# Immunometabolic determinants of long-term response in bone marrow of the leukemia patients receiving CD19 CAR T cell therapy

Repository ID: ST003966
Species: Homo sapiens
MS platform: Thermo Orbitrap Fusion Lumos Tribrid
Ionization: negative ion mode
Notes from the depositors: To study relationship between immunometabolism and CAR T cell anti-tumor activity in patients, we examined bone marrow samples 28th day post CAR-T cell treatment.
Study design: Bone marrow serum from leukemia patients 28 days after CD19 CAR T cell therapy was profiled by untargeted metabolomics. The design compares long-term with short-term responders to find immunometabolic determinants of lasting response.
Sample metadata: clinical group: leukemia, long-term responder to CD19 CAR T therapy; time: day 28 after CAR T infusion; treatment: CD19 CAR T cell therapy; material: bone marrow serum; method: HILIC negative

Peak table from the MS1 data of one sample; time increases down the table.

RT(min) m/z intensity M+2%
2.29 283.0249 1.9e6 -
2.30 311.1687 6.8e6 2
2.30 293.1759 6.6e6 2
2.30 325.1844 5.2e6 5
2.30 297.1530 2.4e6 -
2.30 117.9286 1.8e6 -
2.31 115.0403 2.4e7 -
2.31 116.9285 1.5e7 -
2.31 89.0244 4.3e6 -
2.35 339.2000 2.7e6 -
2.35 225.0598 2.4e6 -
2.35 246.0749 2.0e6 -
2.35 236.1054 1.9e6 -
2.35 242.1762 1.5e6 -
2.37 224.0619 3.0e7 -
2.40 225.0696 2.3e6 -
2.42 89.0246 3.8e6 -
2.42 80.9182 2.8e6 -
2.45 80.9167 5.3e7 -
2.45 78.9188 4.9e7 -
2.46 115.0400 2.9e7 -
2.47 239.0925 5.9e6 1
2.52 180.8421 6.7e6 -
2.52 178.8442 6.5e6 -
2.56 165.0417 1.6e6 -
2.61 112.9858 9.3e6 -
2.64 116.9285 8.2e6 -
2.68 116.9285 8.5e6 -
2.82 113.0244 2.9e6 -
2.85 89.0244 3.8e6 -
2.85 131.0350 1.8e6 -
2.92 116.9285 5.9e6 -
2.93 89.0244 3.7e6 -
2.99 89.0244 3.6e6 -
3.05 131.0713 2.5e6 -
3.18 89.0244 3.4e6 -
3.25 89.0244 3.3e6 -
3.26 117.0557 3.0e6 -
3.34 89.0244 3.2e6 -
3.34 101.0244 2.4e6 -
3.42 257.0779 1.4e6 -
3.43 116.9287 8.3e6 -
3.46 226.9964 2.6e6 -
3.50 116.9285 9.1e6 -
3.51 89.0244 3.4e6 -
3.51 254.0154 1.6e6 -
3.53 407.2806 2.2e6 4
3.55 116.9285 9.2e6 -
3.57 116.9287 8.7e6 -
3.60 246.0750 1.4e6 -
3.63 116.9285 9.6e6 -
3.65 89.0244 3.2e6 -
3.66 112.9858 9.9e6 -
3.75 122.0840 2.7e6 -
3.78 87.0089 2.8e6 -
3.80 116.9285 9.7e6 -
3.82 112.0516 2.5e6 -
3.85 87.0090 3.3e6 -
3.87 89.0246 2.9e6 -
3.88 87.0087 4.3e6 -
3.93 117.0556 2.0e7 -
4.01 151.0261 3.6e6 -
4.06 361.1254 2.8e6 3
4.08 122.9757 2.1e6 -
4.12 116.9285 9.4e6 -
4.15 112.9858 1.1e7 -
4.18 279.0385 5.0e6 29
4.18 306.0580 3.3e6 -
4.18 357.0553 1.5e6 -
4.19 243.0622 4.2e7 1
4.19 331.0784 1.3e7 2
4.19 112.9855 1.1e7 -
4.19 303.0835 2.1e6 -
4.19 112.0516 2.6e7 -
4.23 245.0778 3.5e6 -
4.27 112.9856 1.1e7 -
4.32 117.0557 3.5e6 -
4.34 112.9856 1.1e7 -
4.35 135.0312 3.1e7 -
4.38 116.9285 8.0e6 -
4.44 204.0665 1.4e6 -
4.56 116.9287 6.9e6 -
4.59 582.3421 1.6e6 -
4.59 255.9681 1.3e6 -
4.60 87.0087 2.5e7 1
4.60 197.0068 1.6e6 -
4.61 112.9858 1.0e7 -
4.68 112.9856 1.1e7 -
4.72 112.9857 1.0e7 -
4.87 116.9287 5.0e6 -
4.88 112.9856 1.0e7 -
4.90 112.9856 1.0e7 -
4.90 141.0169 2.0e6 -
4.99 582.3780 2.8e6 6
5.02 112.9856 9.8e6 -
5.03 580.3624 3.6e6 -
5.08 578.3470 3.6e6 -
5.08 73.0294 1.5e6 -
5.11 554.3464 1.3e7 -
5.12 480.3098 4.5e6 4
5.19 112.9856 9.5e6 -
5.19 353.1607 2.5e6 3
5.21 311.1402 2.5e6 2
5.24 761.5819 1.4e6 11
5.31 112.9856 9.9e6 -
5.33 199.0379 1.9e6 34
5.35 223.0823 3.4e7 2
5.35 163.0612 7.2e6 -
5.39 476.2787 2.4e6 -
5.42 602.3473 2.2e6 -
5.43 582.3778 1.1e7 5
5.43 508.3410 2.7e6 5
5.44 580.3621 1.2e7 -
5.44 506.3253 3.2e6 -
5.46 103.0403 1.0e7 -
5.47 578.3468 1.5e7 -
5.47 504.3101 4.4e6 -
5.47 267.1085 2.2e6 3
5.47 109.0407 2.1e6 -
5.48 554.3465 6.0e7 5
5.48 480.3098 2.0e7 4
5.49 552.3315 2.5e6 -
5.50 151.0261 1.5e7 1
5.50 478.2942 1.9e6 -
5.52 476.2786 2.8e6 -
5.52 109.0407 2.0e6 -
5.53 452.2786 1.8e6 -
5.53 526.3155 1.8e6 15
5.54 524.2786 2.1e6 -
5.55 500.2785 5.2e6 -
5.55 480.3096 2.6e6 -
5.56 478.2939 5.8e6 -
5.56 449.2548 1.5e6 -
5.57 103.0400 2.5e7 -
5.58 476.2784 1.5e7 -
5.59 452.2785 5.9e6 -
5.59 271.9993 1.6e6 -
5.63 104.0433 1.3e6 -
5.64 103.0400 2.9e7 1
5.69 254.6230 4.0e6 -
5.69 116.9285 3.2e6 -
5.69 510.2533 1.4e6 -
5.71 116.9285 3.0e6 -
5.71 178.0510 1.7e6 6
5.73 112.9856 7.1e6 -
5.74 448.3070 7.2e6 4
5.75 103.0402 1.2e7 -
5.77 89.0244 2.6e6 -
5.77 222.1347 2.4e6 -
5.81 197.8080 2.0e6 46
5.81 195.8110 1.6e6 -
5.82 134.8947 1.5e7 34
5.82 181.0506 4.4e6 -
5.82 103.0401 3.6e6 -
5.82 135.8947 1.6e6 31
5.82 124.9914 1.3e6 5
5.83 92.9280 1.5e6 -
5.97 112.9858 1.4e6 -
5.99 309.1014 2.6e6 4
6.01 89.0244 4.3e6 -
6.08 112.9856 5.5e6 -
6.09 263.1037 8.5e6 -
6.09 158.9391 1.6e6 1
6.12 112.9858 4.6e6 -
6.14 309.1015 2.6e6 -
6.16 92.9280 1.4e6 -
6.19 263.1037 5.3e6 -
6.19 112.9856 4.2e6 -
6.22 132.9003 1.6e6 -
6.23 134.8947 3.1e7 35
6.23 135.8947 3.4e6 32
6.23 153.8686 1.4e6 -
6.26 92.9280 1.8e6 -
6.31 89.0243 1.7e8 -
6.31 243.0622 1.1e7 1
6.31 92.9279 1.5e6 -
6.32 90.0275 6.8e6 -
6.32 243.9680 3.1e6 2
6.33 187.0420 2.7e6 1
6.33 195.8110 2.5e6 -
6.34 89.0242 2.2e8 1
6.34 90.0273 8.9e6 1
6.34 197.8080 3.2e6 47
6.37 90.0275 6.3e6 -
6.39 256.0594 1.5e6 32
6.42 89.0244 5.0e7 -
6.43 90.0277 1.5e6 -
6.44 116.9285 4.9e6 -
6.46 218.1033 4.8e6 1
6.48 130.0510 1.9e6 -
6.50 165.0749 2.3e7 -
6.50 164.0717 1.8e7 -
6.51 203.0825 4.6e6 -
6.52 89.0244 2.7e7 -
6.52 189.0405 4.1e6 1
6.53 287.9942 4.3e6 -
6.53 119.0349 2.7e6 -
6.53 158.9391 1.7e6 -
6.56 255.0874 1.6e6 -
6.58 130.0873 1.2e7 -
6.58 103.0036 3.5e6 -
6.59 104.0099 1.5e6 -
6.62 215.0327 4.0e6 33
6.70 112.9856 5.8e6 1
6.76 130.0873 7.1e6 -
6.81 89.0244 1.4e7 -
6.86 156.9908 1.4e8 8
6.86 352.9450 1.6e7 20
6.86 450.9222 8.4e6 29
6.86 254.9679 6.2e6 14
6.86 548.8996 2.2e6 39
6.88 89.0244 9.9e6 -
6.96 148.0438 2.7e6 5
6.98 89.0244 1.3e7 -
7.06 116.9285 1.4e6 -
7.10 89.0244 1.4e7 -
7.12 112.9856 6.4e6 -
7.18 89.0244 1.8e7 -
7.18 116.0716 2.6e6 -
7.19 215.0327 1.6e7 34
7.19 287.9942 3.9e6 3
7.19 242.0518 2.7e6 -
7.20 146.0822 1.6e6 -
7.21 269.0878 1.8e6 2
7.23 116.0717 8.6e6 -
7.23 101.0244 5.0e6 1
7.23 119.0349 3.8e6 -
7.23 71.0138 3.0e6 -
7.24 124.1218 4.4e7 1
7.24 89.0244 2.1e7 -
7.24 179.0561 1.8e7 1
7.24 304.1853 9.2e6 2
7.24 113.0244 7.0e6 -
7.24 143.0349 4.5e6 1
7.24 161.0455 3.9e6 -
7.24 296.1351 1.6e6 2
7.24 131.0350 1.5e6 -
7.26 206.1249 1.3e7 -
7.26 198.0748 1.5e6 -
7.27 288.1281 2.4e6 -
7.27 370.1312 2.4e6 -
7.27 452.1347 1.9e6 -
7.27 127.0011 1.5e6 -
7.29 171.0275 2.3e6 -
7.30 239.0772 3.2e6 -
7.30 101.0244 2.5e6 -
7.30 321.0804 1.6e6 -
7.32 141.0169 6.5e8 1
7.33 305.0231 2.2e8 2
7.33 387.0262 1.9e8 2
7.33 469.0293 1.0e8 3
7.33 551.0325 4.9e7 4
7.33 633.0362 2.3e7 5
7.33 715.0393 1.1e7 5
7.33 797.0424 2.7e6 8
7.33 373.0106 1.4e6 -
7.34 223.0200 9.6e7 1
7.34 89.0245 8.8e6 -
7.34 291.0076 1.6e6 -
7.35 141.0222 1.4e7 39
7.35 182.0319 7.8e6 -
7.35 127.0013 2.8e6 -
7.36 141.0231 6.4e6 -
7.36 124.0073 4.9e6 -
7.36 141.0120 3.8e6 -
7.36 141.0243 2.6e6 -
7.36 305.0392 2.3e6 -
7.36 141.0281 1.9e6 -
7.37 206.0104 1.8e6 -
7.38 113.0244 4.6e6 -
7.40 89.0245 9.0e6 -
7.40 124.1219 2.7e6 -
7.45 128.0353 3.8e6 -
7.45 210.0383 1.6e6 -
7.46 389.0351 1.4e6 -
7.47 225.0294 6.2e6 1
7.47 77.0546 5.5e6 -
7.47 203.0475 3.0e6 -
7.47 307.0324 2.9e6 -
7.48 121.0443 6.9e7 1
7.48 265.0780 4.9e6 -
7.48 309.0419 2.4e6 -
7.48 287.0600 1.7e6 -
7.48 120.0383 1.3e6 -
7.48 102.0276 1.3e6 -
7.51 89.0244 6.3e6 -
7.51 124.1219 2.2e6 -
7.52 387.0263 8.0e6 -
7.52 469.0295 3.5e6 -
7.52 551.0329 1.4e6 -
7.56 221.0307 2.1e6 9
7.56 119.0170 1.5e6 4
7.59 121.0444 2.4e7 1
7.59 89.0246 5.3e6 -
7.59 112.9857 4.3e6 -
7.59 225.0294 2.9e6 -
7.59 77.0546 2.5e6 -
7.59 307.0325 1.7e6 -
7.60 117.0193 2.0e6 -
7.62 221.0307 2.1e6 -
7.64 124.1219 1.7e6 -
7.67 112.9858 4.1e6 -
7.74 89.0246 5.5e6 -
7.79 89.0244 5.7e6 -
7.81 112.9857 5.1e6 -
7.87 112.9856 6.2e6 -
7.91 89.0246 5.2e6 -
7.95 89.0244 6.8e6 -
7.95 130.0509 5.4e6 1
7.95 220.1190 1.6e6 -
7.96 88.0404 1.4e7 1
7.96 112.9858 5.5e6 -
7.96 287.9942 2.1e6 2
7.96 119.0169 2.0e6 3
7.96 170.0435 1.9e6 -
7.97 172.9579 2.6e6 -
8.02 283.1135 2.5e6 -
8.02 212.0652 1.9e6 -
8.03 89.0244 5.8e6 -
8.14 118.0511 9.1e6 -
8.15 200.0541 2.0e6 2
8.16 259.0910 6.1e6 1
8.17 118.0509 1.4e7 1
8.17 74.0247 1.8e6 -
8.17 292.0162 1.6e6 9
8.19 89.0244 5.7e6 -
8.19 127.0513 1.7e6 -
8.23 118.0509 6.0e6 -
8.27 89.0244 5.8e6 -
8.28 74.0248 2.3e6 -
8.30 74.0249 3.5e6 -
8.30 172.9579 3.4e6 -
8.31 351.1111 2.3e6 -
8.32 112.9856 6.4e6 -
8.32 74.0247 3.4e6 -
8.42 112.9856 7.2e6 -
8.42 232.9247 1.4e6 -
8.43 89.0244 5.9e6 -
8.44 227.0650 1.9e6 -
8.47 89.0244 5.6e6 -
8.47 402.1648 4.3e6 2
8.47 242.0799 3.1e6 1
8.47 316.1167 2.6e6 2
8.48 145.0617 1.0e8 1
8.48 127.0513 7.4e6 -
8.48 128.0353 2.8e6 -
8.49 313.1131 1.2e7 1
8.49 481.1644 1.5e6 3
8.54 104.0353 1.6e7 1
8.54 272.0864 3.6e6 1
8.54 74.0247 2.0e6 -
8.55 231.0598 3.6e6 -
8.55 278.0004 1.8e6 -
8.61 179.0561 1.6e7 1
8.61 131.0462 1.4e7 1
8.61 239.0772 1.2e7 1
8.61 215.0327 3.5e6 33
8.61 113.0356 2.1e6 -
8.61 285.0816 2.0e6 1
8.61 213.0493 1.4e6 2
8.63 89.0246 5.4e6 -
8.64 112.9856 7.1e6 -
8.65 175.0724 1.9e6 -
8.66 89.0244 6.4e6 -
8.66 214.0485 5.9e6 1
8.67 174.0884 7.7e6 1
8.67 131.0825 6.9e6 -
8.67 256.0915 1.6e6 -
8.73 232.9247 1.6e6 -
8.77 172.9579 2.3e6 -
8.80 89.0244 6.3e6 -
8.82 101.0246 4.3e6 1
8.84 101.0244 4.2e6 1
8.87 168.0778 2.3e6 -
8.90 89.0244 6.0e6 -
8.90 154.0622 4.6e6 -
8.91 112.9856 7.0e6 -
8.94 146.0458 3.9e7 1
8.94 315.0810 5.3e6 -
8.94 195.0449 3.8e6 2
8.94 128.0353 3.6e6 -
8.94 337.0631 3.3e6 -
8.94 359.0450 2.0e6 -
8.95 102.0560 3.4e6 -
8.95 191.0198 3.4e6 -
9.00 154.0622 4.6e6 1
9.01 112.9856 6.8e6 -
9.01 172.9579 1.6e6 -
9.01 89.0246 5.7e6 -
9.04 132.0302 8.7e6 1
9.05 352.9969 4.2e6 57
9.05 195.0448 4.1e6 2
9.05 191.0198 3.7e6 -
9.05 356.9927 1.6e6 4
9.08 112.9856 5.4e6 -
9.10 343.9948 4.9e7 2
9.10 341.9999 3.0e6 15
9.12 89.0244 6.4e6 -
9.17 274.1044 5.7e6 2
9.22 333.0594 1.3e6 -
